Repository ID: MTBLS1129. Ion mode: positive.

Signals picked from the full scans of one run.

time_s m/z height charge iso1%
117 483.275 5.3e3 2 56
117 301.073 3.4e3 - -
118 236.073 7.4e3 - -
118 352.191 6.5e3 2 35
118 227.103 4.0e3 - -
118 239.966 3.8e3 - -
118 126.993 3.7e3 - -
118 294.178 3.2e3 - -
118 263.596 2.1e4 - -
118 376.173 1.4e4 1 18
118 135.030 1.3e4 - -
118 153.058 1.3e4 - -
118 253.154 1.3e4 - -
118 526.179 4.2e3 - -
118 176.067 3.1e3 - -
118 350.119 5.9e3 - -
119 151.062 1.4e4 - -
119 169.041 6.7e3 - -
119 183.547 3.3e3 - -
119 159.028 1.2e4 - -
119 282.122 1.1e4 - -
119 265.080 9.6e3 - -
119 292.118 7.1e3 - -
119 359.234 3.7e3 - -
119 367.055 5.0e3 - -
119 79.019 4.5e3 - -
119 417.221 3.6e3 - -
120 201.106 1.3e4 - -
120 301.053 1.0e4 - -
120 563.151 7.2e3 - -
120 112.051 6.7e3 - -
120 345.222 5.0e3 - -
120 382.063 3.3e3 - -
120 157.077 3.3e3 - -
120 318.166 1.8e4 1 14
120 175.086 7.1e3 - -
120 130.065 5.6e3 - -
120 288.192 5.3e3 - -
120 301.550 3.2e3 - -
120 169.046 4.8e3 - -
120 128.019 1.5e4 - -
120 246.135 7.4e3 - -
120 344.179 4.6e3 - -
121 116.071 8.8e3 - -
121 159.969 5.1e3 - -
121 136.062 3.7e3 - -
121 291.069 3.6e3 - -
121 362.193 3.2e3 - -
121 198.940 1.6e4 - -
121 188.920 1.4e4 - -
121 141.001 1.2e4 - -
121 231.907 1.1e4 - -
121 100.111 1.0e4 - -
121 151.035 9.2e3 - -
121 91.053 9.1e3 - -
121 259.989 8.1e3 - -
121 229.144 5.2e3 - -
121 101.950 5.2e3 - -
121 88.025 5.0e3 - -
121 382.072 4.8e3 - -
121 216.951 3.4e3 - -
121 282.134 3.4e3 - -
121 292.983 3.3e3 - -
121 141.959 1.6e4 - -
121 219.132 1.6e4 - -
121 273.955 8.2e3 - -
121 153.040 4.6e3 - -
122 324.059 1.2e4 - -
122 403.716 4.6e3 - -
122 290.174 3.3e3 - -
122 128.951 1.5e4 - -
122 177.955 7.8e3 - -
122 259.114 6.4e3 - -
122 233.149 5.5e3 - -
122 272.933 5.1e3 - -
122 446.198 3.6e3 - -
122 407.690 1.3e4 2 47
122 255.944 9.0e3 - -
122 158.962 5.9e3 - -
122 426.662 5.2e3 - -
122 176.041 4.6e3 - -
122 202.016 4.1e3 - -
123 247.128 2.2e4 - -
123 298.129 9.8e3 1 18
123 187.099 1.5e4 2 27
123 201.123 9.4e3 - -
123 229.118 5.8e3 - -
123 130.065 5.4e3 - -
123 170.060 3.9e3 - -
123 249.130 3.6e3 - -
124 494.308 6.9e3 - -
124 276.181 6.5e3 - -
124 359.192 4.3e3 2 33
124 203.034 4.3e3 - -
124 481.208 3.2e3 - -
124 358.695 1.0e4 1 14
124 272.936 5.2e3 - -
124 321.054 4.5e3 - -
124 310.659 4.2e3 - -
124 342.097 3.3e3 - -
124 261.153 9.6e3 - -
124 318.074 3.5e3 - -
125 110.009 1.9e4 - -
125 205.097 5.9e3 - -
125 154.990 5.7e3 - -
125 239.969 4.5e3 - -
125 390.186 4.0e3 - -
125 286.175 3.9e3 - -
125 340.073 3.6e3 - -
125 195.964 3.6e3 - -
125 243.133 6.8e3 - -
125 298.042 5.5e3 - -
125 353.180 5.4e3 - -
125 241.121 4.5e3 - -
125 361.167 3.7e3 - -
126 358.198 9.7e3 - -
126 302.194 4.6e3 - -
126 148.112 5.9e3 - -
126 218.977 4.6e3 - -
126 564.133 1.2e4 1 19
126 301.545 7.7e3 2 30
126 344.181 7.2e3 - -
127 203.138 1.1e4 - -
127 239.085 1.0e4 - -
127 202.109 9.5e3 - -
127 209.129 8.7e3 - -
127 129.537 8.4e3 - -
127 276.075 7.6e3 - -
127 299.091 7.2e3 - -
127 346.199 6.0e3 1 23
127 317.102 5.1e3 - -
127 138.543 9.4e3 - -
127 150.051 8.2e3 - -
127 291.508 4.2e3 - -
127 318.164 3.7e3 1 34
127 195.123 3.4e3 - -
127 272.163 5.8e3 - -
127 377.534 3.6e3 - -
127 170.081 1.4e4 - -
127 330.201 9.1e3 - -
127 489.939 4.9e3 - -
128 281.151 1.8e4 - -
128 229.155 1.1e4 - -
128 367.707 9.1e3 - -
128 367.958 7.0e3 - -
128 132.102 5.9e3 - -
128 143.118 5.1e3 - -
128 490.267 4.6e3 - -
128 136.075 3.3e3 - -
128 189.122 8.2e3 1 14
128 331.198 6.4e3 - -
128 237.121 6.2e3 - -
128 225.161 5.6e3 - -
128 176.554 3.8e3 - -
129 461.251 3.2e3 - -
129 201.124 1.4e4 1 10
129 295.090 9.6e3 1 12
129 223.109 7.9e3 - -
129 315.531 3.6e3 3 58
129 212.091 3.4e3 - -
129 367.198 1.3e4 - -
129 307.508 5.6e3 - -
130 360.214 8.5e3 - -
130 330.165 6.3e3 - -
130 357.214 3.6e3 - -
130 434.230 3.6e3 - -
130 401.212 1.4e4 3 55
130 191.119 8.5e3 1 12
130 332.182 4.1e3 - -
131 390.204 1.9e4 3 60
131 149.108 1.1e4 - -
131 384.202 5.8e3 - -
131 257.979 5.8e3 - -
131 203.034 3.6e3 - -
131 402.856 3.4e3 - -
131 408.885 1.1e4 3 74
131 290.154 3.2e3 - -
131 289.153 2.0e4 1 16
131 371.228 1.6e4 1 18
131 195.153 5.9e3 - -
131 363.211 3.9e3 3 61
131 357.210 3.7e3 - -
132 317.174 6.8e3 3 46
132 306.147 6.4e3 - -
132 484.261 5.2e3 2 63
132 158.028 2.3e4 - -
132 304.159 9.8e3 - -
132 207.111 7.7e3 - -
132 236.073 5.3e3 - -
132 257.975 6.3e3 - -
132 231.169 5.5e3 - -
132 361.172 4.1e3 - -
132 241.156 3.5e3 - -
132 215.093 5.8e3 - -
132 145.003 3.2e3 - -
133 381.721 5.6e3 2 29
133 173.080 3.4e3 - -
133 334.160 1.7e4 1 16
133 291.115 8.8e3 2 32
133 381.473 6.2e3 - -
133 254.135 5.8e3 - -
133 377.223 3.1e3 3 53
133 112.979 1.0e4 - -
133 236.070 5.7e3 - -
133 183.149 4.8e3 - -
133 359.264 4.7e3 - -
133 213.160 4.6e3 - -
133 320.122 3.9e3 - -
134 517.262 1.8e4 - -
134 344.183 8.3e3 - -
134 729.410 7.8e3 1 34
134 376.154 3.5e3 - -
134 384.186 1.2e4 2 40
134 630.348 6.2e3 - -
134 340.219 5.5e3 - -
134 356.206 4.4e3 2 52
134 360.213 3.8e3 - -
134 485.358 9.2e3 - -
134 177.954 7.5e3 - -
134 218.151 5.9e3 - -
134 195.960 3.1e3 - -
135 195.149 1.5e4 - -
135 273.129 9.0e3 - -
135 165.048 7.0e3 - -
135 126.991 4.8e3 - -
135 139.987 4.7e3 - -
135 408.175 4.2e3 - -
135 129.979 4.1e3 - -
135 448.745 4.0e3 - -
135 420.254 3.2e3 - -
135 399.237 5.6e3 - -
135 202.014 4.6e3 - -
135 176.554 4.1e3 - -
135 266.648 1.1e4 - -
135 123.040 1.1e4 - -
135 391.229 1.0e4 3 65
135 185.024 7.0e3 - -
135 272.173 6.9e3 - -
135 82.014 4.7e3 - -
135 461.248 4.6e3 - -
135 599.762 4.5e3 - -
136 270.191 7.3e3 - -
136 532.288 5.7e3 - -
136 257.979 5.4e3 - -
136 139.018 8.3e3 - -
136 239.966 5.3e3 - -
136 130.967 1.5e4 - -
136 349.139 1.3e4 - -
136 160.987 1.2e4 - -
136 184.003 1.0e4 - -
136 495.732 6.0e3 - -
136 118.123 5.5e3 - -
136 236.073 4.9e3 - -
136 451.267 3.9e3 1 43
137 253.118 2.0e4 - -
137 367.150 2.0e4 1 18
137 181.071 5.8e3 - -
137 332.215 5.1e3 - -
137 502.250 4.6e3 - -
137 345.144 3.8e3 - -
137 167.013 1.3e4 - -
137 397.704 9.8e3 2 39
137 290.945 5.6e3 - -
137 252.123 5.4e3 - -
137 366.190 9.8e3 3 55
137 267.169 6.9e3 - -
137 557.784 4.4e3 2 69
137 176.556 4.0e3 - -
137 387.294 3.9e3 - -
138 237.002 6.3e3 - -
138 220.026 6.2e3 - -
138 503.623 5.4e3 3 84
138 134.117 4.8e3 - -
138 340.685 4.5e3 - -
138 378.219 3.4e3 - -
138 128.019 1.5e4 - -
138 298.097 1.2e4 - -
138 231.169 8.2e3 - -
138 396.229 5.9e3 - -
138 168.025 3.7e3 - -
138 395.980 6.9e3 2 41
138 81.521 5.5e3 - -
138 230.141 5.2e3 - -
138 70.013 5.1e3 - -
138 136.062 4.4e3 - -
138 409.240 3.7e3 1 36
138 527.629 3.4e3 3 100
138 423.249 3.3e3 - -
138 237.159 1.0e4 - -
138 408.732 9.5e3 1 17
138 375.189 9.2e3 - -
138 308.194 6.5e3 2 37
138 355.055 5.9e3 - -
138 381.210 4.3e3 - -
138 494.256 3.3e3 - -
138 403.235 3.1e3 - -
138 353.220 3.1e3 - -
139 372.219 3.7e3 - -
139 276.069 1.1e4 - -
139 334.141 7.4e3 - -
139 131.524 5.6e3 - -
139 348.176 1.6e4 - -
139 267.019 1.2e4 - -
139 346.222 8.0e3 - -
140 425.101 1.8e4 - -
140 190.848 1.4e4 - -
140 568.152 1.3e4 2 61
140 469.116 1.1e4 1 26
140 707.180 6.1e3 - -
140 583.046 5.5e3 1 27
140 249.062 5.4e3 - -
140 376.186 5.2e3 - -
140 471.153 4.5e3 - -
140 670.191 4.3e3 - -
140 474.095 4.1e3 - -
140 305.022 3.8e3 - -
140 387.063 3.8e3 - -
140 184.615 3.7e3 - -
140 697.156 3.6e3 3 171
140 209.165 3.3e3 - -
140 680.355 3.3e3 - -
140 603.321 3.2e3 - -
140 651.221 2.1e4 - -
140 141.057 1.8e4 - -
140 140.050 1.6e4 - -
140 545.101 1.6e4 1 21
140 273.071 1.4e4 - -
140 431.155 1.4e4 1 39
140 635.245 1.3e4 1 46
140 466.608 1.2e4 2 41
140 243.184 1.2e4 2 33
140 681.183 1.1e4 1 53
140 191.629 1.0e4 - -
140 89.039 1.0e4 - -
140 560.162 1.0e4 2 83
140 673.195 9.9e3 2 60
140 134.060 9.8e3 - -
140 463.106 9.6e3 1 24
140 458.115 9.5e3 2 78
140 161.078 7.2e3 - -
140 127.054 6.4e3 - -
140 691.191 5.0e3 - -
140 877.278 4.6e3 - -
140 492.313 4.6e3 - -
140 915.235 4.5e3 - -
140 666.195 4.2e3 - -
140 358.195 3.9e3 - -
140 453.142 3.7e3 - -
140 451.129 3.6e3 - -
140 395.562 3.6e3 2 43
140 548.077 3.5e3 - -
140 168.081 3.4e3 - -
140 387.567 3.3e3 - -
140 368.181 3.3e3 - -
140 357.025 3.2e3 - -
140 345.091 1.5e4 2 37
140 341.012 1.4e4 1 15
140 290.056 1.1e4 1 20
140 373.005 9.5e3 1 20
140 689.668 8.2e3 - -
140 531.086 7.1e3 1 33
140 178.135 5.7e3 - -
140 407.174 4.2e3 - -
140 241.121 3.4e3 - -
140 379.078 3.3e3 2 67
140 308.023 3.2e3 - -
141 373.000 1.0e4 1 18
141 302.081 9.9e3 - -
141 157.076 4.8e3 - -
141 378.162 4.4e3 - -
141 311.030 4.0e3 - -
141 142.542 3.7e3 - -
141 391.009 3.6e3 - -
141 274.127 7.3e3 - -
141 376.173 4.7e3 - -
141 337.139 4.6e3 - -
141 378.168 4.5e3 - -
141 193.522 4.1e3 - -
141 474.755 3.9e3 - -
141 375.033 3.3e3 - -
141 250.504 4.3e3 - -
141 366.185 3.2e3 3 60
142 239.177 9.2e3 - -
142 483.767 3.4e3 - -
142 600.281 6.2e3 3 84
142 295.176 4.9e3 2 36
142 293.116 5.2e3 - -
142 698.390 4.3e3 - -
142 432.210 3.4e3 - -
143 410.227 1.2e4 2 45
143 441.331 1.0e4 1 24
143 221.169 8.1e3 - -
143 577.262 7.5e3 - -
143 236.070 4.8e3 - -
143 236.999 4.2e3 - -
143 302.195 3.3e3 - -
143 114.091 1.4e4 - -
143 304.185 9.0e3 - -
143 312.190 5.1e3 - -
143 169.046 4.8e3 - -
